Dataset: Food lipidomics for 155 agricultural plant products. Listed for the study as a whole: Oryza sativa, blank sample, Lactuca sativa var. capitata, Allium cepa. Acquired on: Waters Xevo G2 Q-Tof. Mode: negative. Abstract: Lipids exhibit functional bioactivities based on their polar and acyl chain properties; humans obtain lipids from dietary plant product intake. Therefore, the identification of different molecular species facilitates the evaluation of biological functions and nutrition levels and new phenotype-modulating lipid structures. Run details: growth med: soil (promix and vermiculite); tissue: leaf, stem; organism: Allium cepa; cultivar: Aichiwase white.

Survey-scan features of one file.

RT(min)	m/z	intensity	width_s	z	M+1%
3.12	584.381	3.8e2	2	-	-
3.12	160.838	3.0e2	3	-	-
3.12	144.884	2.3e2	6	-	-
3.13	734.467	7.0e2	2	-	-
3.13	695.464	6.6e2	7	-	-
3.13	887.483	4.7e2	2	-	-
3.13	843.558	3.3e2	3	-	-
3.13	102.935	3.1e2	2	-	-
3.13	791.537	3.0e2	2	-	-
3.13	1015.531	2.1e2	4	-	-
3.13	320.715	3.7e2	5	-	-
3.13	826.501	3.5e2	3	-	-
3.13	754.506	2.2e2	2	-	-
3.15	322.714	2.9e2	9	-	-
3.15	123.054	2.8e2	3	-	-
3.16	636.415	4.6e2	3	-	-
3.16	734.257	2.7e2	4	-	-
3.16	132.866	2.2e2	7	-	-
3.17	633.432	3.1e2	5	-	-
3.19	962.343	4.9e2	3	-	-
3.19	159.977	2.9e2	5	-	-
3.19	895.450	2.7e2	4	-	-
3.20	787.529	4.2e2	5	-	-
3.23	924.295	5.3e2	2	-	-
3.23	939.399	4.4e2	6	-	-
3.23	905.471	4.4e2	7	1	75
3.23	787.464	4.2e2	6	-	-
3.23	226.902	2.2e2	7	-	-
3.24	825.483	6.4e2	3	-	-
3.25	772.506	4.8e2	4	-	-
3.25	957.438	4.8e2	3	-	-
3.25	943.511	3.4e2	3	-	-
3.25	672.468	3.4e2	4	-	-
3.25	836.552	2.9e2	4	-	-
3.25	818.554	5.3e2	5	1	59
3.26	599.386	5.1e2	2	-	-
3.27	195.810	8.2e2	3	-	-
3.27	109.039	7.2e2	8	-	-
3.28	144.923	3.3e2	6	-	-
3.29	219.844	7.9e2	5	-	-
3.29	839.555	3.0e2	2	-	-
3.29	828.515	2.7e2	2	-	-
3.29	826.111	2.0e2	2	-	-
3.29	666.421	7.0e2	4	-	-
3.29	695.469	4.2e2	2	-	-
3.29	829.501	3.9e2	3	-	-
3.29	174.954	3.9e2	2	-	-
3.29	159.976	2.0e2	1	-	-
3.29	840.561	5.0e2	2	-	-
3.29	968.572	4.5e2	1	-	-
3.30	669.452	5.0e2	7	-	-
3.30	759.473	4.5e2	2	-	-
3.30	831.518	2.2e2	2	-	-
3.30	856.515	2.4e2	3	-	-
3.30	696.466	2.1e2	6	-	-
3.31	101.936	3.8e2	3	-	-
3.31	830.492	3.1e2	2	-	-
3.31	162.838	2.8e2	6	-	-
3.31	610.394	2.2e2	2	-	-
3.31	159.980	2.1e2	2	-	-
3.31	760.484	3.8e2	2	-	-
3.31	841.548	3.5e2	2	-	-
3.31	322.720	2.4e2	2	-	-
3.31	257.817	4.0e2	2	-	-
3.31	607.430	4.0e2	2	-	-
3.31	802.502	3.3e2	3	-	-
3.32	695.463	6.5e2	11	-	-
3.32	671.469	6.1e2	10	-	-
3.32	691.463	5.0e2	4	-	-
3.32	531.372	3.8e2	1	-	-
3.32	834.456	2.7e2	2	-	-
3.32	804.516	2.1e2	2	-	-
3.32	837.500	8.2e2	2	-	-
3.32	219.847	7.2e2	2	-	-
3.32	221.840	6.2e2	3	-	-
3.32	142.878	4.2e2	2	-	-
3.32	715.447	3.2e2	2	-	-
3.32	827.504	3.1e2	2	-	-
3.33	851.493	5.1e2	2	-	-
3.33	383.193	4.4e2	2	-	-
3.33	255.822	4.1e2	3	-	-
3.33	623.405	2.8e2	1	-	-
3.33	177.904	2.6e2	2	-	-
3.34	284.264	4.9e2	2	-	-
3.34	837.405	2.7e2	2	-	-
3.34	257.822	7.4e2	3	-	-
3.34	662.489	6.2e2	2	-	-
3.34	221.843	5.1e2	3	-	-
3.34	322.713	3.3e2	17	-	-
3.34	697.480	2.7e2	8	-	-
3.35	984.540	2.8e2	4	-	-
3.36	1015.569	8.1e2	4	-	-
3.36	144.880	4.5e2	4	-	-
3.36	635.447	3.3e2	6	-	-
3.38	938.476	7.7e2	3	-	-
3.42	142.884	2.3e2	9	-	-
3.44	182.834	2.5e2	17	-	-
3.46	800.547	6.2e2	8	-	-
3.49	1021.598	5.3e2	5	-	-
3.52	820.525	2.9e2	8	-	-
3.63	887.354	7.7e2	12	-	-
3.63	884.418	4.6e2	12	-	-
3.63	888.381	3.0e2	16	-	-
3.65	669.452	3.9e2	12	-	-
3.65	891.526	2.4e2	16	-	-
3.70	838.415	2.7e2	12	-	-
3.73	180.839	5.6e2	12	-	-
3.73	874.526	2.6e2	17	-	-
3.75	1552.074	4.3e2	8	-	-
3.75	848.528	3.6e2	13	-	-
3.79	847.535	7.1e2	12	-	-
3.79	991.587	2.7e2	16	1	69
3.83	671.464	5.3e2	20	-	-
3.86	698.472	7.7e2	10	-	-
3.86	764.516	3.4e2	12	-	-
3.86	799.537	2.8e2	8	-	-
3.89	758.497	7.7e2	8	-	-
3.89	109.042	5.4e2	18	-	-
3.89	320.719	2.8e2	16	-	-
3.92	889.551	7.3e2	12	-	-
3.92	137.007	2.7e2	20	-	-
3.92	859.580	2.2e2	10	-	-
3.96	839.549	7.4e2	22	-	-
3.96	840.581	6.5e2	12	-	-
3.96	1491.047	5.9e2	12	-	-
4.02	733.498	7.5e2	11	-	-
4.02	862.551	7.0e2	8	-	-
4.06	784.521	2.7e2	12	-	-
4.09	726.511	7.2e2	9	-	-
4.11	1584.122	7.3e2	9	-	-
4.13	744.546	3.6e2	19	-	-
4.13	1558.093	3.6e2	5	-	-
4.13	1440.044	2.6e2	7	-	-
4.15	1470.059	5.6e2	13	-	-
4.15	806.578	4.7e2	10	-	-
4.15	752.546	4.5e2	4	-	-
4.15	662.501	2.2e2	10	-	-
4.15	725.506	2.1e2	16	-	-
4.18	1526.075	6.4e2	9	-	-
4.18	941.631	3.5e2	10	-	-
4.18	778.544	2.7e2	15	-	-
4.18	142.878	2.2e2	17	-	-
4.21	980.597	2.7e2	16	-	-
4.25	109.038	8.3e2	28	-	-
4.25	1586.131	7.2e2	13	1	70
4.25	917.558	5.8e2	13	-	-
4.28	106.040	2.4e2	10	-	-
4.28	1519.086	2.4e2	7	-	-
4.30	1498.083	7.0e2	10	-	-
4.30	811.555	6.8e2	12	1	51
4.30	144.881	4.0e2	11	-	-
4.30	786.532	2.4e2	10	-	-
4.32	100.934	7.2e2	14	-	-
4.32	845.563	7.2e2	6	-	-
4.32	819.546	7.0e2	11	-	-
4.32	880.567	5.3e2	8	-	-
4.32	1525.107	4.4e2	9	-	-
4.32	870.564	3.6e2	16	-	-
4.34	158.974	7.9e2	16	-	-
4.34	775.553	6.1e2	7	-	-
4.34	142.883	3.1e2	29	-	-
4.34	782.519	2.7e2	5	-	-
4.34	759.497	2.6e2	6	-	-
4.34	1471.064	2.2e2	14	-	-
4.35	729.534	6.7e2	8	-	-
4.35	531.447	3.4e2	9	-	-
4.35	914.543	3.2e2	9	-	-
4.35	671.477	3.1e2	6	-	-
4.38	838.576	6.7e2	7	-	-
4.38	778.559	5.9e2	12	-	-
4.38	695.452	4.7e2	8	-	-
4.41	739.523	3.5e2	13	-	-
4.41	1011.521	2.7e2	10	-	-
4.43	1320.901	6.4e2	5	-	-
4.45	219.845	6.0e2	7	-	-
4.45	134.898	4.2e2	5	-	-
4.45	984.502	4.0e2	13	-	-
4.45	144.879	3.4e2	14	-	-
4.45	1064.528	3.2e2	7	-	-
4.48	197.807	7.3e2	6	-	-
4.48	1111.450	7.0e2	6	-	-
4.48	996.518	6.3e2	8	-	-
4.48	517.394	5.6e2	6	-	-
4.48	975.533	4.7e2	10	-	-
4.48	983.511	4.4e2	12	-	-
4.48	644.525	3.7e2	10	-	-
4.48	1028.556	3.2e2	7	-	-
4.48	1024.465	3.0e2	6	-	-
4.48	1058.545	2.8e2	7	-	-
4.50	1013.538	8.0e2	13	-	-
4.50	1021.514	6.9e2	8	-	-
4.50	1037.586	5.5e2	6	-	-
4.50	993.524	5.0e2	7	-	-
4.50	322.710	4.5e2	8	-	-
4.50	1006.458	3.1e2	9	-	-
4.51	1017.537	7.1e2	8	-	-
4.51	1020.512	5.1e2	6	-	-
4.51	981.526	3.7e2	6	-	-
4.51	934.540	3.4e2	6	-	-
4.51	997.499	2.5e2	9	-	-
4.51	695.464	2.3e2	9	-	-
4.53	1012.540	4.7e2	12	-	-
4.53	940.553	3.8e2	4	-	-
4.55	843.563	7.2e2	5	-	-
4.55	671.466	4.6e2	9	-	-
4.55	839.601	2.6e2	10	-	-
4.56	843.578	7.0e2	16	-	-
4.56	587.504	4.9e2	4	-	-
4.56	821.566	4.3e2	5	-	-
4.56	672.474	3.4e2	5	-	-
4.56	854.518	2.1e2	9	-	-
4.58	1528.113	4.7e2	7	1	109
4.58	758.496	3.4e2	5	-	-
4.58	855.603	3.3e2	11	-	-
4.58	872.585	2.5e2	8	-	-
4.60	485.279	3.6e2	9	-	-
4.62	966.646	5.0e2	5	-	-
4.62	715.514	3.1e2	10	-	-
4.64	714.502	8.1e2	12	-	-
4.64	761.460	3.7e2	8	-	-
4.65	847.587	5.1e2	12	-	-
4.65	944.566	4.3e2	6	-	-
4.65	933.509	2.6e2	7	-	-
4.65	882.557	7.3e2	7	1	50
4.65	800.536	4.6e2	16	-	-
4.65	791.552	4.5e2	4	-	-
4.65	898.575	4.1e2	5	-	-
4.65	945.580	4.1e2	6	-	-
4.65	792.535	3.8e2	10	-	-
4.65	1007.632	2.5e2	7	-	-
4.66	823.573	7.9e2	3	-	-
4.66	833.605	7.6e2	7	-	-
4.66	821.576	6.0e2	2	-	-
4.66	764.609	4.2e2	7	-	-
4.66	793.539	3.5e2	7	-	-
4.66	696.496	3.4e2	4	-	-
4.66	819.605	2.5e2	8	-	-
4.66	130.040	2.4e2	4	-	-
4.66	854.596	2.4e2	7	-	-
4.67	571.492	5.7e2	2	1	57
4.67	824.550	4.3e2	7	-	-
4.67	874.577	3.0e2	6	-	-
4.67	883.551	2.9e2	9	-	-
4.68	854.553	4.1e2	6	-	-
4.68	915.556	3.3e2	7	-	-
4.68	840.572	2.9e2	7	-	-
4.68	833.529	2.1e2	10	-	-
4.70	195.812	6.7e2	10	-	-
4.70	765.616	6.1e2	6	-	-
4.70	846.581	3.4e2	8	-	-
4.70	144.881	3.1e2	4	-	-
4.72	990.536	6.1e2	6	-	-
4.72	872.574	5.3e2	6	1	58
4.72	1006.617	4.9e2	6	-	-
4.72	814.557	3.7e2	14	-	-
4.72	715.503	2.5e2	6	-	-
4.73	969.513	7.4e2	5	-	-
4.73	942.473	5.9e2	5	-	-
4.73	966.533	3.6e2	6	-	-
4.73	965.529	3.6e2	5	-	-
4.73	980.536	3.3e2	5	-	-
4.73	672.454	2.5e2	7	-	-
4.75	842.583	5.4e2	5	-	-
4.75	199.803	4.2e2	6	-	-
4.75	1020.519	2.0e2	8	-	-
4.76	968.511	6.3e2	6	-	-
4.76	197.805	5.8e2	3	-	-
4.76	501.387	3.6e2	4	-	-
4.76	1004.470	3.2e2	6	-	-
4.76	101.932	3.0e2	5	-	-
4.77	1002.534	2.1e2	8	-	-
4.77	818.559	6.4e2	4	-	-
4.77	941.574	4.4e2	3	-	-
4.77	743.481	3.4e2	2	-	-
4.77	854.607	2.8e2	4	-	-
4.77	794.571	2.7e2	5	-	-
4.78	672.473	4.0e2	4	-	-
4.78	1066.500	2.2e2	3	-	-
4.78	742.549	7.2e2	4	-	-
4.78	819.573	5.4e2	5	-	-
4.78	917.610	5.1e2	4	-	-
4.78	500.448	4.8e2	3	-	-
4.79	844.588	8.5e2	8	-	-
4.79	879.552	5.2e2	1	-	-
4.79	671.461	5.2e2	11	-	-
4.79	858.601	4.8e2	3	-	-
4.79	899.669	4.8e2	5	-	-
4.79	109.045	4.3e2	2	-	-
4.79	874.529	4.3e2	4	-	-
4.79	942.496	2.9e2	3	-	-
4.79	973.555	2.9e2	10	-	-
4.79	916.566	2.6e2	3	-	-
4.79	758.498	2.2e2	8	-	-
4.80	625.472	6.6e2	2	-	-
4.80	820.567	6.4e2	2	-	-
4.80	747.617	5.4e2	2	-	-
4.80	847.580	3.9e2	10	-	-
4.80	870.591	2.8e2	3	-	-
4.80	915.627	2.0e2	2	-	-
4.81	819.553	8.3e2	3	-	-
4.81	829.594	7.1e2	5	-	-
4.81	898.661	4.6e2	2	-	-
4.81	929.628	3.3e2	3	-	-
4.81	816.537	2.8e2	2	-	-
4.81	854.522	2.5e2	3	-	-
4.81	863.650	2.5e2	3	-	-
4.81	661.500	5.0e2	4	-	-
4.81	714.503	4.8e2	5	-	-
4.81	858.612	4.7e2	5	-	-
4.81	999.516	3.9e2	3	-	-
4.81	320.712	3.5e2	2	-	-
4.81	322.717	2.9e2	4	-	-
4.81	873.586	2.9e2	2	-	-
4.81	142.881	2.6e2	7	-	-
4.81	757.561	2.4e2	1	-	-
4.81	123.059	2.4e2	3	-	-
4.82	685.483	3.7e2	3	-	-
4.82	697.482	3.6e2	11	-	-
4.82	669.450	4.9e2	4	-	-
4.82	144.881	3.8e2	6	-	-
4.82	840.571	3.7e2	2	-	-
4.82	848.583	3.1e2	4	-	-
4.82	942.543	2.4e2	2	-	-
4.83	998.517	5.8e2	3	-	-
4.83	914.626	4.0e2	2	-	-
4.83	824.529	3.0e2	1	-	-
4.83	916.541	4.6e2	2	-	-
4.83	825.558	3.2e2	7	-	-
4.83	693.454	2.9e2	7	-	-
4.83	903.651	2.6e2	3	-	-
4.84	844.602	6.3e2	9	-	-
4.84	882.563	3.4e2	2	-	-
4.84	898.575	3.4e2	4	-	-
4.84	653.482	2.8e2	3	-	-
4.84	821.576	3.5e2	2	-	-
4.84	976.641	2.7e2	2	-	-
4.84	882.619	2.3e2	3	-	-
4.84	494.470	7.5e2	1	-	-
4.84	826.554	7.4e2	2	-	-
4.84	741.543	5.9e2	2	-	-
4.84	792.528	3.7e2	2	-	-
4.85	756.548	2.5e2	5	-	-
4.85	662.507	2.4e2	3	-	-
4.85	155.865	2.3e2	4	-	-
4.86	546.459	5.7e2	5	1	56
4.86	814.577	4.9e2	4	-	-
4.87	745.543	2.2e2	4	-	-
4.87	672.580	2.2e2	4	-	-
4.87	695.460	7.7e2	4	-	-
4.87	744.551	3.9e2	7	-	-
4.87	746.617	3.4e2	3	-	-
4.89	831.586	7.9e2	5	-	-
4.89	1554.230	3.3e2	5	1	98
4.90	765.606	2.9e2	6	-	-
4.90	1050.494	2.5e2	4	-	-
4.91	779.625	3.5e2	5	-	-
4.91	886.555	3.5e2	5	-	-
4.91	987.488	3.3e2	6	-	-
4.91	507.439	3.2e2	4	-	-
4.92	831.604	5.1e2	7	-	-
4.92	829.591	3.8e2	6	-	-
4.92	928.639	2.6e2	7	-	-
4.92	696.458	2.6e2	8	-	-
4.92	1049.506	2.4e2	5	-	-
4.92	101.933	2.3e2	8	-	-
4.92	846.583	2.3e2	6	-	-
4.93	487.411	4.7e2	6	-	-
4.93	672.484	4.0e2	6	-	-
4.93	669.440	3.7e2	7	-	-
4.93	106.040	2.0e2	6	-	-
4.94	320.718	3.1e2	9	-	-
4.94	1202.756	3.0e2	7	-	-
4.97	859.616	4.5e2	5	-	-
4.97	841.584	3.9e2	8	-	-
4.97	697.474	2.2e2	4	-	-
4.99	833.605	7.1e2	5	1	69
4.99	578.473	5.0e2	4	-	-
4.99	580.470	3.8e2	4	-	-
4.99	162.840	3.1e2	4	-	-
4.99	461.398	8.4e2	5	-	-
4.99	579.471	4.2e2	4	-	-
4.99	767.552	3.6e2	3	-	-
4.99	1013.548	3.6e2	9	-	-
4.99	988.528	2.8e2	5	-	-
4.99	822.563	2.8e2	6	-	-
5.00	840.583	7.0e2	3	-	-
5.00	123.053	5.2e2	3	-	-
5.00	857.612	3.8e2	4	-	-
5.00	1000.528	3.7e2	9	-	-
5.00	803.560	8.3e2	3	-	-
5.00	485.286	4.0e2	4	-	-
5.00	814.569	3.8e2	5	-	-
5.00	142.882	3.1e2	4	-	-
5.00	1049.483	3.0e2	2	-	-
5.01	826.563	8.2e2	6	1	49
5.01	972.531	5.7e2	2	-	-
5.01	957.531	3.3e2	3	-	-
5.01	824.542	2.9e2	3	-	-
5.01	768.561	2.8e2	3	-	-
5.01	142.885	2.4e2	5	-	-
